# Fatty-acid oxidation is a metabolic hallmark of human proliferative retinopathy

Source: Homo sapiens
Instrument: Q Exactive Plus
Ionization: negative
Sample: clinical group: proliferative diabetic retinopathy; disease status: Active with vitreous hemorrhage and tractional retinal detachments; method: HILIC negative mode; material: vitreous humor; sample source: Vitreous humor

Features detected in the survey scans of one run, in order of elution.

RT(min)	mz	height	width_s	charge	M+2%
9.95	172.968	2.1e5	40	-	-
9.96	95.980	5.3e5	9	-	-
9.96	172.951	3.8e5	7	-	-
9.97	155.947	1.0e6	16	-	-
9.97	108.996	4.5e5	7	-	-
9.97	136.991	3.7e5	7	-	-
9.97	143.743	1.5e5	104	-	-
9.99	116.929	5.0e5	7	-	-
10.00	266.046	2.2e5	9	-	-
10.02	133.014	1.4e5	40	-	-
10.04	105.019	4.1e5	3	-	-
10.05	172.951	4.7e5	8	-	-
10.05	212.065	2.7e5	22	-	-
10.05	142.020	2.2e5	9	-	-
10.05	129.019	1.6e5	3	-	-
10.05	172.946	1.4e5	2	-	-
10.06	116.929	4.9e5	8	-	-
10.06	95.980	5.1e5	5	-	-
10.06	108.996	4.2e5	13	-	-
10.06	105.019	3.9e5	4	-	-
10.06	214.969	2.2e5	308	-	-
10.07	117.019	2.8e5	12	-	-
10.07	89.024	1.3e6	1	-	-
10.11	95.980	5.1e5	9	-	-
10.11	172.952	3.9e5	1	-	-
10.11	117.019	2.6e5	37	-	-
10.11	212.067	2.1e5	4	-	-
10.12	173.009	6.5e5	20	1	-
10.14	89.024	1.1e6	1	-	-
10.16	172.951	4.0e5	8	-	-
10.16	212.065	2.3e5	17	-	-
10.18	172.950	4.2e5	7	-	-
10.19	116.929	4.6e5	8	-	-
10.19	172.952	3.7e5	4	-	-
10.19	212.067	1.9e5	3	-	-
10.20	132.996	1.6e5	18	-	-
10.20	105.019	4.0e5	8	-	-
10.26	142.020	1.8e5	2	-	-
10.26	105.019	3.6e5	1	-	-
10.27	89.024	1.1e6	2	-	-
10.27	108.996	3.7e5	5	-	-
10.30	105.019	3.8e5	4	-	-
10.30	172.950	3.8e5	3	-	-
10.30	136.991	3.6e5	32	-	-
10.32	95.980	5.4e5	7	-	-
10.33	172.950	4.4e5	9	-	-
10.34	142.020	2.2e5	12	-	-
10.34	172.952	3.5e5	3	-	-
10.35	325.019	1.5e5	32	-	-
10.36	105.019	3.9e5	1	-	-
10.39	212.065	2.2e5	29	-	-
10.39	105.019	3.7e5	2	-	-
10.41	213.074	1.8e5	3	-	-
10.41	212.067	1.7e5	3	-	-
10.42	172.951	3.5e5	4	-	-
10.43	157.123	1.8e5	30	-	-
10.44	155.947	9.4e5	14	-	-
10.44	156.944	6.2e5	177	-	-
10.45	156.952	1.4e5	76	-	-
10.46	172.964	4.2e5	38	-	-
10.46	105.019	3.9e5	9	-	-
10.46	175.962	1.3e5	75	-	-
10.47	95.980	5.3e5	10	-	-
10.52	142.020	1.8e5	4	-	-
10.53	172.966	4.7e5	165	-	-
10.54	89.024	1.5e6	8	-	-
10.54	174.962	9.2e5	415	-	-
10.54	172.950	4.6e5	4	-	-
10.54	116.929	4.5e5	16	-	-
10.54	95.980	4.3e5	2	-	-
10.55	141.525	1.5e5	4	-	-
10.56	328.047	8.1e5	7	1	-
10.56	95.980	4.8e5	2	-	-
10.56	105.019	3.2e5	31	-	-
10.56	119.530	1.5e5	5	-	-
10.58	172.950	4.2e5	14	-	-
10.58	155.947	8.9e5	9	-	-
10.63	172.952	3.9e5	6	-	-
10.64	142.020	1.7e5	4	-	-
10.65	155.947	9.6e5	18	-	-
10.65	95.980	5.4e5	12	-	-
10.68	136.991	3.8e5	20	-	-
10.69	89.024	1.4e6	1	-	-
10.71	142.020	1.9e5	55	-	-
10.71	173.961	1.7e5	63	-	-
10.72	299.056	1.4e5	4	-	-
10.76	76.970	1.6e6	1	-	-
10.76	89.024	1.4e6	5	-	-
10.77	328.047	5.4e5	7	1	-
10.78	172.951	3.9e5	6	-	-
10.81	172.951	4.3e5	9	-	-
10.84	218.006	1.9e5	182	-	-
10.84	88.988	1.5e5	70	-	-
10.85	212.085	1.7e5	5	-	-
10.86	212.064	1.9e5	19	-	-
10.93	95.980	5.3e5	33	-	-
10.94	172.951	4.3e5	8	-	-
10.94	155.947	9.2e5	39	-	-
10.94	117.019	2.2e5	40	-	-
10.95	157.124	1.6e5	17	-	-
10.96	233.978	3.1e5	208	-	-
10.96	302.052	1.9e5	5	-	-
10.96	320.063	3.0e5	6	1	-
10.96	212.084	2.0e5	13	-	-
10.97	136.991	4.0e5	15	-	-
10.99	172.965	5.1e5	23	-	-
10.99	291.021	1.8e5	161	-	-
11.04	172.950	3.8e5	3	-	-
11.05	236.992	1.9e5	196	-	-
11.05	172.952	4.2e5	4	-	-
11.06	89.024	1.3e6	3	-	-
11.06	172.966	4.2e5	27	-	-
11.06	212.086	1.9e5	28	-	-
11.10	132.996	1.6e5	74	-	-
11.11	172.950	4.0e5	6	-	-
11.14	89.024	1.4e6	3	-	-
11.16	136.991	3.8e5	11	-	-
11.17	172.950	3.9e5	5	-	-
11.17	293.945	3.8e5	245	-	-
11.19	172.951	4.2e5	7	-	-
11.20	76.970	1.6e6	2	-	-
11.25	172.951	4.4e5	7	-	-
11.25	247.041	3.5e5	149	-	-
11.25	212.065	1.8e5	18	-	-
11.25	212.067	1.6e5	5	-	-
11.28	213.074	1.4e5	2	-	-
11.29	172.951	3.9e5	6	-	-
11.30	212.067	1.5e5	2	-	-
11.31	89.024	1.0e6	2	-	-
11.31	172.951	3.9e5	6	-	-
11.32	76.970	1.5e6	2	-	-
11.34	172.950	4.1e5	8	-	-
11.36	136.991	3.8e5	19	-	-
11.41	76.970	1.6e6	2	-	-
11.42	212.064	1.6e5	8	-	-
11.43	89.024	1.4e6	2	-	-
11.43	172.952	3.6e5	4	-	-
11.43	76.970	1.5e6	2	-	-
11.45	76.970	1.6e6	3	-	-
11.45	95.980	4.5e5	16	-	-
11.46	234.922	1.7e6	264	-	-
11.46	117.019	1.6e5	27	-	-
11.48	89.024	1.1e6	2	-	-
11.53	172.951	4.0e5	6	-	-
11.53	232.913	1.4e5	254	-	-
11.56	76.970	1.5e6	2	-	-
11.57	235.921	2.0e5	187	-	-
11.57	172.968	1.8e5	11	-	-
11.58	89.024	1.2e6	12	-	-
11.58	212.086	1.6e5	14	-	-
11.60	76.970	1.7e6	2	-	-
11.61	234.929	2.9e5	254	-	-
11.63	313.898	1.5e5	95	-	-
11.64	294.943	2.6e5	241	-	-
11.65	365.556	1.7e5	9	-	-
11.66	155.947	8.3e5	30	-	-
11.66	286.912	2.7e5	199	-	-
11.68	172.952	4.1e5	6	-	-
11.68	136.991	4.0e5	25	-	-
11.70	337.898	1.4e5	37	-	-
11.70	258.921	1.4e5	67	-	-
11.70	172.966	4.3e5	54	-	-
11.70	212.085	1.7e5	14	-	-
11.72	172.951	3.8e5	14	-	-
11.76	314.929	1.5e5	142	-	-
11.76	288.909	1.4e5	47	-	-
11.78	390.965	2.7e5	178	-	-
11.80	295.888	1.5e5	123	-	-
11.82	508.813	3.2e5	147	-	-
11.82	448.846	2.3e5	135	-	-
11.82	550.768	2.1e5	33	1	-
11.82	210.932	1.9e5	207	-	-
11.83	209.543	2.3e5	12	2	-
11.84	311.902	1.1e6	183	-	-
11.84	312.899	8.3e5	183	-	-
11.85	76.970	1.6e6	6	-	-
11.86	172.950	3.4e5	5	-	-
11.87	187.046	6.9e5	11	-	-
11.87	420.092	4.3e5	11	-	-
11.88	209.041	8.8e5	10	-	-
11.89	187.548	1.7e5	8	-	-
11.89	76.970	1.5e6	4	-	-
11.89	89.024	9.8e5	1	1	-
11.90	336.899	4.5e5	169	-	-
11.90	165.051	4.5e5	9	2	-
11.92	89.024	1.3e6	3	-	-
11.92	95.980	4.4e5	5	-	-
11.95	76.970	1.6e6	3	-	-
11.95	172.951	3.7e5	6	-	-
11.97	352.858	5.6e5	171	-	-
11.97	208.935	4.4e5	230	-	-
11.97	293.891	1.3e6	190	-	-
11.97	432.832	2.0e5	100	-	-
12.03	76.970	1.5e6	2	-	-
12.03	173.961	1.7e5	79	-	-
12.04	172.951	3.4e5	9	-	-
12.06	76.970	1.5e6	3	-	-
12.08	136.991	3.4e5	6	-	-
12.09	172.951	3.5e5	9	-	-
12.09	172.952	3.1e5	2	-	-
